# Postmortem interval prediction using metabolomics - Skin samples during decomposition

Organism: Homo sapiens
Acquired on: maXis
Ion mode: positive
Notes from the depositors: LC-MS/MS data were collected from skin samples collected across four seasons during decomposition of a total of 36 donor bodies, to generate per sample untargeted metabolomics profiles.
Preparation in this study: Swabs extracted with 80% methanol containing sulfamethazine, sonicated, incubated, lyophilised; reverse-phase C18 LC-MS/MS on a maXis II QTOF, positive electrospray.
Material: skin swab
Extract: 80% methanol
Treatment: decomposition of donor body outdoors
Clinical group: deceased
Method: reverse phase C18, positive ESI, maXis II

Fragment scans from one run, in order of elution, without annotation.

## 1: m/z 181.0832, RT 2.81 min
79.961	44
85.034	69
113.064	70
121.101	60
123.043	73
123.067	38
138.033	14
139.069	40
146.940	14
147.045	57
149.057	56
165.082	100
169.047	20
181.080	999

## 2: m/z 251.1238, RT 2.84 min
105.039	43
160.083	61
161.066	59
181.049	37
188.084	50
189.083	92
191.111	37
193.080	60
201.091	35
204.080	33
207.142	53
208.099	45
208.137	32
219.104	55
233.078	48
233.145	32
249.105	74
251.125	999

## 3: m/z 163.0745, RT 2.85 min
91.054	148
95.062	95
101.051	205
105.030	288
118.066	279
123.041	148
123.085	175
163.072	999

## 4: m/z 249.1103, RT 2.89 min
91.057	42
145.068	58
151.114	42
161.059	47
171.072	79
173.039	46
175.111	41
187.052	59
187.075	186
203.117	38
204.066	56
216.075	61
231.109	53
233.094	56
234.083	80
235.043	41
247.108	44
249.108	999

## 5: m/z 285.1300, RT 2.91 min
109.106	229
112.089	188
147.085	214
171.113	342
196.069	217
207.097	315
230.074	203
244.091	194
247.237	194
259.079	203
265.149	388
266.249	258
268.144	185
277.097	217
277.127	206
283.113	999
283.155	550
283.208	336

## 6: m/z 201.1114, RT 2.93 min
95.091	125
97.095	119
109.096	101
115.959	105
116.062	127
116.079	105
119.087	238
137.089	189
139.081	86
153.093	107
155.101	80
156.128	125
157.055	88
165.086	154
181.050	135
183.097	183
185.119	343
201.108	999

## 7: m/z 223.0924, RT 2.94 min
91.056	563
97.064	373
105.063	396
107.089	595
113.088	389
117.047	484
117.065	523
119.085	769
123.105	500
133.100	404
163.122	515
165.074	404
179.111	365
189.118	444
205.064	357
205.107	452
207.092	602
207.135	999

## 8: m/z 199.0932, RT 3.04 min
81.034	125
99.021	133
112.071	146
127.111	120
133.930	181
134.105	115
135.083	243
138.037	176
153.089	151
167.067	184
179.067	148
180.101	120
181.047	140
181.121	215
183.140	235
191.023	199
197.004	115
199.093	999

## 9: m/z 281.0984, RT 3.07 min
99.040	233
109.085	109
112.094	115
137.095	174
155.115	118
169.046	132
175.057	127
183.089	118
201.119	115
206.087	115
209.042	139
227.061	141
227.114	127
263.077	171
263.124	201
265.175	166
279.177	125
281.096	999

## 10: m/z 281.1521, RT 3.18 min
107.045	644
123.044	145
133.062	320
134.074	93
147.077	168
161.094	108
177.093	93
182.109	92
187.057	109
187.112	607
223.088	97
238.044	91
257.035	103
263.158	104
265.133	183
279.151	156
279.206	280
281.149	999

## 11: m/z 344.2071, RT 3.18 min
105.033	142
154.123	86
156.099	61
163.075	893
164.076	51
170.052	78
171.085	58
172.078	54
172.132	999
173.134	55
181.045	123
184.088	54
266.168	51
284.183	49
326.188	63
342.198	63
342.226	67
344.206	964

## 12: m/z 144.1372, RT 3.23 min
107.088	62
108.090	71
122.014	68
125.093	80
144.133	999
